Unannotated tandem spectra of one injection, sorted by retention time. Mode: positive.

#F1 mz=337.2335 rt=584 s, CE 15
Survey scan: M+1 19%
strong (>30%): 112.0378 129.0707 130.0334 148.1198 154.9688 158.1124 172.0742 197.1076 200.8651 202.1282 273.1490 292.2787 293.1352 298.0780 320.2188 320.7101 324.1691 337.2375

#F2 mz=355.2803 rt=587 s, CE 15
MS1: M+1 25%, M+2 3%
strong (>30%): 355.2785
medium (5-30%): 141.0720 175.1244 186.9142 202.8623 210.0989 263.9821 273.1256 283.1895 283.8012 311.0463 313.0208 313.1964 314.1281

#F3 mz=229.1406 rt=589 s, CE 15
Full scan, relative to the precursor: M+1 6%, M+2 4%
strong (>30%): 117.0562 119.9754 121.0743 133.0741 135.0910 145.0852 146.0919 148.0848 149.0896 156.0703 158.0906 160.0986 161.1095 162.1154 163.1244 163.1913 171.0794 172.0742 174.1282 185.0803 189.1145 216.1757 224.9290 229.1393

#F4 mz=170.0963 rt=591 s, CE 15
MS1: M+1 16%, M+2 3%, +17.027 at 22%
strong (>30%): 144.0780 152.0600 153.0665 170.0947
medium (5-30%): 117.0561 118.0648 126.0446 130.1394 133.0614 138.0203 144.0833 145.0783 156.0813 158.0863 168.0651

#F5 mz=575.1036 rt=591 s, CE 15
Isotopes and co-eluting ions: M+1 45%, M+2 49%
strong (>30%): 184.8861 191.1014 193.0600 207.0039 218.8351 237.0359 258.2709 271.1540 302.8090 304.3376 315.1231 321.8588 336.9086 343.1247 348.7833 365.1002 370.9727 390.8835 414.1664 434.3149 464.2380 487.2301 489.9153 517.9070 523.0245 555.4254 557.1904 575.0964

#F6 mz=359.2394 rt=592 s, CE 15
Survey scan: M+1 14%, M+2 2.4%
strong (>30%): 359.2365 359.2439
medium (5-30%): 104.9942 159.0695 207.0141 299.2320 315.1419 345.0302 345.1789
weak (<5%): 120.0569 184.8890 237.1428 241.1495 245.0769 245.2774 248.1485 316.9142

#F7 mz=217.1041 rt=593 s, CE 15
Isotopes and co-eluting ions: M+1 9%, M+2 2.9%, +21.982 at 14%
strong (>30%): 115.0552 119.0728 122.0795 128.0624 136.0866 142.9079 156.0826 163.1215 171.1074 174.0667 175.0615 178.0934 202.0755 203.1517 217.1035

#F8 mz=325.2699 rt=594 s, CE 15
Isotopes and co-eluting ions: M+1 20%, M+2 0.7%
strong (>30%): 325.2690
medium (5-30%): 103.9082 130.9521 131.0829 132.0775 154.9665 160.0882 163.0963 164.0782 180.0939 184.9775 189.1205 199.1194 200.8595 202.8530 215.0269 215.0883 226.2156 238.8758 242.0445 261.1544 268.1374 274.9126 280.9608 282.2256 285.0470 301.2898 321.9764

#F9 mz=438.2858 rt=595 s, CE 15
strong (>30%): 145.1004 147.0042 148.0762 156.8157 162.9987 218.8316 234.8061 234.8161 272.9521 301.2007 302.6804 372.1790 379.1308 379.7351 399.1614
medium (5-30%): 191.1471 216.8371 274.2522 290.9120 335.9101

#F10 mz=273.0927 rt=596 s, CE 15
strong (>30%): 105.0710 117.0633 124.0836 134.9265 144.0820 158.0921 158.0972 159.1185 161.0707 176.1068 180.0793 182.0967 184.0361 189.0700 203.0716 203.1175 206.1365 210.1262 214.0861 217.0898 256.1441

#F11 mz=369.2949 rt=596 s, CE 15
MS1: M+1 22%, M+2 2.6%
strong (>30%): 369.2967
medium (5-30%): 143.1373 144.0797 171.0937 184.9619 286.1241 331.3975 345.1924 354.0067
weak (<5%): 132.1031 236.0306 264.0274 268.2639 270.7244 337.2371 342.0993

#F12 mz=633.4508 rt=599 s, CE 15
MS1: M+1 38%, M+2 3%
strong (>30%): 633.4528
medium (5-30%): 155.0681 158.9598 166.8944 171.0029 171.0072 190.0261 216.8123 229.0182 261.9814 317.1745 322.8554 331.0710 332.8250 347.0219 362.7568 362.7858 367.8918 383.3269 396.8633 406.9908 432.6920 437.6732 471.3327 509.3929 540.7428 568.7512 598.4361

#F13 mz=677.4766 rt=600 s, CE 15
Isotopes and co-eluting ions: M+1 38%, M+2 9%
strong (>30%): 106.9484 184.0751 200.9520 263.9868 268.8408 268.8514 287.8268 340.8652 368.8133 387.2694 398.7499 408.8353 479.8063 484.3509 486.2527 495.2008 555.0244 603.1974 641.9260 642.7316 677.4790
medium (5-30%): 106.9445 200.8575 270.8491 306.1686 348.8629 406.8362 427.7443

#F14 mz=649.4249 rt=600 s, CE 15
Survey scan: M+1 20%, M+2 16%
strong (>30%): 158.9617 174.9312 183.0622 184.8853 225.0367 226.9503 242.9224 245.0353 262.9723 277.7935 292.7675 294.8091 294.8172 311.1249 356.8989 382.7451 416.2165 421.2531 451.9927 473.4656 477.3221 580.1381 584.7669 604.7076 649.4266
medium (5-30%): 264.2642 316.7917 450.7580

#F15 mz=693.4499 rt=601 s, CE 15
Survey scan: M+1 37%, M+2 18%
strong (>30%): 149.1335 200.8402 218.8353 257.0847 311.2849 311.2987 352.8066 353.8099 362.0032 368.3811 378.7340 394.7083 444.7399 564.6044 597.8398 637.2893 678.1661 686.5146 693.4492
medium (5-30%): 218.8407 224.0283 252.8709 268.8404 376.7224 449.2878 466.7454 581.6185 649.2643

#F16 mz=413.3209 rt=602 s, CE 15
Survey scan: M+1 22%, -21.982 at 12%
strong (>30%): 413.3204
medium (5-30%): 126.9097 164.0735 186.1028 200.1767 210.0439 229.0859 232.7999 234.7733 275.1848 291.2155 315.8797 320.0479 328.9840 331.3496 335.3143 335.9122 352.2157 371.2897 373.2543 376.8776 378.4571 382.1965 394.3441 396.7790 398.7087 406.7118 408.9254

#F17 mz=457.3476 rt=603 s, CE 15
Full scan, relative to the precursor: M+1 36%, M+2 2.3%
strong (>30%): 457.3468
medium (5-30%): 114.8920 185.8872 185.8960 192.7927 247.7640 247.9491 262.0140 304.7765 307.8443 337.3257 354.9165 378.2648 379.8425 403.9846 440.1198 451.2398

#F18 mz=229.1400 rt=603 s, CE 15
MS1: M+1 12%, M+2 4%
strong (>30%): 117.0560 145.0871 160.1151 169.0756 173.9904 186.1287 188.1206 191.0819 195.7679 200.1135 213.1177 213.1278 222.9790

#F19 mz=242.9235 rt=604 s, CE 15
strong (>30%): 120.0828 141.0941 143.0776 145.0762 159.0885 172.0973 177.1350 183.0783 184.0869 185.0745 189.0723 189.1278 190.0923 202.1002 204.1337 214.1111 229.1055 241.2448

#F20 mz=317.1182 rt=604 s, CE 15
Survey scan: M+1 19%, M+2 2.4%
strong (>30%): 317.1205
medium (5-30%): 167.0639 167.1176 172.0726 189.0883 213.1075 229.2211 252.1285 260.1747 274.1851 301.2274 304.1477

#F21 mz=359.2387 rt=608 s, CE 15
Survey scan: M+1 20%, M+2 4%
strong (>30%): 359.2391
medium (5-30%): 315.1371 341.1063
weak (<5%): 126.9748 149.0655 179.0904 215.0931 241.1780 250.9084 279.1010 293.3555 305.2195 311.0803 312.9360 329.1769

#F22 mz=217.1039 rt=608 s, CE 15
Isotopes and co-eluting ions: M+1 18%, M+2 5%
strong (>30%): 102.0458 103.9627 106.0674 120.8532 123.0904 142.0634 145.0871 151.1138 160.0882 160.1013 161.0458 175.0324 177.0484 177.1357 191.0930 204.0786 204.1202

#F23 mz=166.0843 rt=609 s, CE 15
strong (>30%): 103.0503 107.0617 111.0580 111.0859 122.0959 129.0603 137.0965 148.0851 151.0279 151.0577 155.0715 166.0865
medium (5-30%): 127.0534 151.0515

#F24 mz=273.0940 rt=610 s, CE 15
strong (>30%): 101.0815 111.1156 116.8400 146.9198 161.8591 173.0218 180.0762 181.0865 183.0290 192.0774 196.7824 198.8626 205.0845 214.7768 215.1261 220.9347 223.2112 228.7669 239.1301 241.0083 241.3003 242.8576 243.1389 244.1676 244.7715 250.9446 253.1994 264.1702

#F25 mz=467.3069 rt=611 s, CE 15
strong (>30%): 114.8942 138.9494 219.1904 321.7879 330.1159 343.2900 398.6957 408.2260
medium (5-30%): 112.8944 171.1479 220.8055 246.9247 268.1904 287.1858 302.1224 343.0247 345.7670 362.9149 365.2462 382.7982 385.9398 392.3303 392.8743 407.1166 413.2193 417.2685 445.2791 449.3051

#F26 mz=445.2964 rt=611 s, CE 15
strong (>30%): 106.9537 155.9038 174.0044 175.0382 175.0555 201.1122 203.0302 210.9955 242.9267 244.8405 245.1115 300.7166 331.2082 349.8123 362.9103 390.1840 397.1698 398.3815 400.1610 404.1605 421.2083
medium (5-30%): 184.9790 262.8552 326.2697 388.9820 399.2368

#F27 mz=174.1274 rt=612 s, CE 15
strong (>30%): 115.0557 132.0543 132.0674 132.0809 133.0634 133.0757 136.0859 145.0924 150.1002 158.1000 159.0883 160.1013 163.1092 163.1308

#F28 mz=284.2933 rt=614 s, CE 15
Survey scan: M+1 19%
strong (>30%): 122.0939 134.1006 135.0142 135.0960 141.9168 147.0629 155.0807 174.1057 174.8642 176.1212 185.0691 188.1028 210.1067 216.1487 217.8853 219.0997 220.1649 223.7972 231.0902 236.9509 243.0621 250.0730 256.7426 284.2952
medium (5-30%): 142.0782 151.0761 160.1123 186.1027

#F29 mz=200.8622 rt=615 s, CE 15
strong (>30%): 132.0673 144.0782 144.0846 146.0730 146.0982 148.0831 160.1098 161.1094 170.0712 187.0886
medium (5-30%): 109.0396 116.9509 124.0984 163.0908

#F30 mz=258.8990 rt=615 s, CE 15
strong (>30%): 100.9895 116.0486 124.0810 137.1034 152.0626 173.1064 176.2227 202.0816 210.1196 228.0864 242.1625
medium (5-30%): 130.1240 133.0740 147.0895 160.1003 165.9908 177.1510 213.0746

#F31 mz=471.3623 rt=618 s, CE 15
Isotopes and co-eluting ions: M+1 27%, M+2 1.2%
strong (>30%): 471.3625
weak (<5%): 172.8564 181.9353 182.2347 184.8876 184.9799 200.8613 255.9352 271.0749 282.7773 296.0578 306.1156 315.2136 316.2986 318.9990 321.8441 322.2601 331.7425 337.6754 351.3027 364.6868 376.6648 382.9457 409.8464 414.0157 415.8968 419.9587 459.8914

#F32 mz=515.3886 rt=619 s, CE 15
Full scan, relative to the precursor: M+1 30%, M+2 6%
strong (>30%): 515.3912
medium (5-30%): 106.9487 162.9651 194.9595 232.8284 242.9236 293.2200 343.2179 354.2332 355.2849 369.8845 386.3342 399.3499 401.9389 414.7788 445.4639 452.9792 487.6949 512.3176
weak (<5%): 121.8761 166.9447 312.3395 320.7777 335.0344 353.2088 383.1580 412.6677 498.0631

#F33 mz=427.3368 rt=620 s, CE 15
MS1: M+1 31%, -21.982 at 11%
strong (>30%): 311.2941 427.3390
medium (5-30%): 149.0459 151.9273 158.0291 158.9658 206.2254 216.8317 224.0297 252.1129 255.0573 255.1549 331.9332 341.3188 368.0503 404.4911
weak (<5%): 112.9590 158.9624 217.8240 232.8064 249.1116 341.1135 386.1107

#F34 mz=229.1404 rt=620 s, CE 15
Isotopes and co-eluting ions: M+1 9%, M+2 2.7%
strong (>30%): 132.0840 135.0909 161.1058 173.0924 174.1255 175.1106 189.1143 192.0830 211.0879 213.0984 215.1139 229.1398
medium (5-30%): 122.0816 146.0718 189.1520

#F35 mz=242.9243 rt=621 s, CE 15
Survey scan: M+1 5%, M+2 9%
strong (>30%): 120.0632 124.0874 129.0684 148.0853 158.0670 158.0984 159.0936 162.1037 162.1259 167.0729 168.0037 170.0757 184.1123 201.0764 202.1089 203.1347 227.1534

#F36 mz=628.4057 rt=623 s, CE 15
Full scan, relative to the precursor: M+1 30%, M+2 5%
strong (>30%): 170.9661 231.1000 236.8706 241.2814 244.0308 285.0602 322.9608 327.8142 328.1231 375.2471 379.8767 393.1296 393.8276 401.8996 412.0280 459.2269 497.0544 522.9347 532.7543 559.6315 565.3480 602.9093 628.4117
medium (5-30%): 184.9805 260.2879 261.9654 356.8452 387.9091

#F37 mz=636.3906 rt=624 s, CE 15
strong (>30%): 182.0790 311.2977 328.6660 526.1829 535.6169 572.2697 597.8979 636.3907
medium (5-30%): 196.9269 218.8343 242.1669 264.8492 296.0068 304.8530 317.0399 337.0167 375.0882 394.7194 404.8156 440.7989 447.1678 518.0304 521.2382 538.3394 563.2780 620.8351

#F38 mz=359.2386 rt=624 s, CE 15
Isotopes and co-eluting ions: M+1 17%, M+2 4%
strong (>30%): 359.2396
medium (5-30%): 315.1385 330.3954
weak (<5%): 161.0958 173.0780 185.1144 216.9732 220.9978 223.2420 298.1567 301.2129 301.3184

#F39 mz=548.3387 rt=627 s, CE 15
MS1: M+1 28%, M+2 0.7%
strong (>30%): 173.1553 177.0246 200.8686 232.8117 270.9152 285.1428 297.1223 311.8834 330.0102 434.8542 518.3327
medium (5-30%): 110.0229 136.9581 158.9641 210.9359 230.0282 286.8213 418.2489 480.2149 516.1902 536.8376

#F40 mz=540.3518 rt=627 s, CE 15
strong (>30%): 200.8598 200.8652 201.8628 203.0124 203.0188 232.8044 232.9010 268.8488 283.0565 300.8150 307.9866 383.3122 384.2031 403.2121 411.1583 413.2869 483.8549 490.4888 495.4137 512.8667

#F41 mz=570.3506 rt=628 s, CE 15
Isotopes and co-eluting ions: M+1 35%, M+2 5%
strong (>30%): 185.1523 214.8403 217.8370 230.9440 232.8079 232.8910 254.7817 262.8506 300.7878 300.8178 301.7816 301.9431 331.3180 368.7834 371.2383 387.0807 391.0758 403.2567 433.8560 458.8617 468.8616 494.2500 496.8896 518.4851 527.3895

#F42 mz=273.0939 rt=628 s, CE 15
strong (>30%): 102.0319 107.0717 108.0675 155.0546 160.0890 162.0654 172.0383 176.1163 184.8862 189.1148 195.1049 228.1692

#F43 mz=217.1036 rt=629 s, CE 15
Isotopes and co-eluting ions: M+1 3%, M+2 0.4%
strong (>30%): 128.0494 128.0606 136.0224 144.0810 145.0899 148.0994 152.0596 157.0412 161.0895 173.0316 177.1170 217.1059
medium (5-30%): 160.0835

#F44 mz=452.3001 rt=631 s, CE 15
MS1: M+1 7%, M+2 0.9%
strong (>30%): 186.2417 240.1001 254.1126 374.4505 413.2617 421.8324 427.2788 452.3044
medium (5-30%): 132.0901 172.9617 184.8841 184.9821 192.1258 216.1050 254.8995 268.2587 286.8341 347.3070 361.3306 373.6709 383.9982 385.3171 393.4507 394.9556 416.9980 419.2909 423.1792 438.8418

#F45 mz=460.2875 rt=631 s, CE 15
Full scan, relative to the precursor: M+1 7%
strong (>30%): 106.9521 145.9903 186.8849 198.8697 241.1324 254.8561 257.0169 265.9512 278.7890 331.9229 358.1885 367.1229 372.7483 377.7553 385.1236 394.1401 419.8471 427.2450

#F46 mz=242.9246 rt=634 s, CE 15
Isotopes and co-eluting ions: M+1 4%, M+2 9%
strong (>30%): 107.9388 108.9260 113.9523 115.9889 118.9674 123.8344 130.9222 131.9093 134.0737 141.1633 142.0677 144.9005 146.1157 154.0121 154.0672 159.0169 159.8837 160.0652 161.9680 175.0268 185.1074 187.0822 199.2120 206.0850 206.2445 214.7578 238.0066 240.2520

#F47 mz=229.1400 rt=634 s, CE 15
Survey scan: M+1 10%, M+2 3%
strong (>30%): 148.0739 148.0905 149.0805 149.0873 149.0917 157.0589 159.1881 162.0990 171.0679 174.1258 174.1316 174.1978 186.0881 187.0971 187.1254 188.0997 188.1150 201.1136

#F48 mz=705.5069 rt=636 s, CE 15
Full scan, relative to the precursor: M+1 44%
strong (>30%): 705.5099
medium (5-30%): 122.9258 144.9241 167.1021 174.9370 177.0129 250.8688 260.8948 268.8639 294.0628 320.8030 352.9445 354.8310 368.7810 392.7703 394.3052 407.9586 458.6981 488.4870 519.8306 524.7421 669.4321

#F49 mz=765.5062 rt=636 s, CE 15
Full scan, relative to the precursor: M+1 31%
strong (>30%): 122.9251 166.9440 184.8884 190.0471 352.8032 358.8469 374.3747 380.3539 393.2948 394.3006 394.8692 395.2952 426.8301 430.8190 452.4195 481.7045 492.9021 496.8597 498.3418 543.7639 590.6660 607.3365
medium (5-30%): 165.0121 242.9178 268.8492 332.7722 458.0876 544.7682

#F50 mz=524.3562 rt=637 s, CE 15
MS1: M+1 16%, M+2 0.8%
strong (>30%): 112.8990 122.9243 156.0375 179.0333 180.9878 184.8896 195.1183 195.1249 343.2216 368.0234 392.7484 396.3620 413.2579 419.3760 507.4184 507.4322 508.4187

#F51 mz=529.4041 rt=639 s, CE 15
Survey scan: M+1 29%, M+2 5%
strong (>30%): 529.4061
medium (5-30%): 322.1569 479.9842 482.8766
weak (<5%): 122.9248 123.9421 124.9233 181.1024 184.8884 187.9052 242.9235 292.1795 303.2451 312.9074 325.6815 326.3165 334.1408 336.6740 338.3368 340.9541 357.2379 415.2775 419.3513 427.2954 450.7154 451.5320 457.1967 496.3142

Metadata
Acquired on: Waters SYNAPT G2-S
